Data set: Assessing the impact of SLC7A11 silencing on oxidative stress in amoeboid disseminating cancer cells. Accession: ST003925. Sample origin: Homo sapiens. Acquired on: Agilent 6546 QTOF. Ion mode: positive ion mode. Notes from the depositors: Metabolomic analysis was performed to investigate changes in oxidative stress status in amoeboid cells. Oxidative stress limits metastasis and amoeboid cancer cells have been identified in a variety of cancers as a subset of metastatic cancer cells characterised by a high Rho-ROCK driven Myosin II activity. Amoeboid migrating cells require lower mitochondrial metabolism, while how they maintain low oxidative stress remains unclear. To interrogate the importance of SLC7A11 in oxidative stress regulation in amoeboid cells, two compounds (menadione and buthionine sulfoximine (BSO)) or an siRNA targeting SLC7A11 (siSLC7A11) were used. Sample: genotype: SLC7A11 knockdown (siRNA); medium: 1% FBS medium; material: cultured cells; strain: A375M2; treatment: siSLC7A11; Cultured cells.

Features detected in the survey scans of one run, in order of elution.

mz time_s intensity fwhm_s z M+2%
198.060 527 1.1e4 9 - -
399.989 527 1.0e4 9 - -
384.136 527 9.9e3 9 1 -
597.038 527 9.0e3 9 1 28
246.025 527 7.7e3 11 - -
387.962 527 7.2e3 11 - -
632.785 527 6.5e3 48 - -
541.212 527 6.2e3 6 - -
557.188 527 5.9e3 6 - -
312.036 527 5.0e3 9 - -
110.975 527 4.8e3 10 - -
767.874 527 4.8e3 10 - -
547.953 528 2.3e4 10 - -
726.994 528 7.5e3 10 1 48
614.022 528 7.3e3 10 - -
598.055 528 7.2e3 7 1 -
144.088 528 6.9e3 10 - -
394.851 528 6.7e3 71 - -
409.939 528 6.1e3 5 - -
378.996 528 5.7e3 12 - -
1012.923 528 5.6e3 6 - -
170.067 528 5.2e3 7 - -
1013.322 528 5.1e3 8 - -
249.060 529 1.9e4 8 1 -
117.069 529 8.1e3 9 - -
576.079 529 7.8e3 9 - -
243.045 529 5.4e3 6 - -
1013.122 529 4.9e3 10 - -
1013.515 529 4.6e3 10 - -
160.074 530 9.0e3 6 - -
844.431 530 6.1e3 11 3 -
116.049 530 5.5e3 8 - -
141.056 530 5.3e3 8 - -
724.087 532 6.0e3 7 - -
419.004 532 4.8e3 6 - -
786.764 532 4.6e3 40 - -
406.170 533 1.3e4 7 1 -
230.889 533 5.6e3 24 - -
604.789 534 8.6e3 21 - -
246.933 535 1.1e4 19 - -
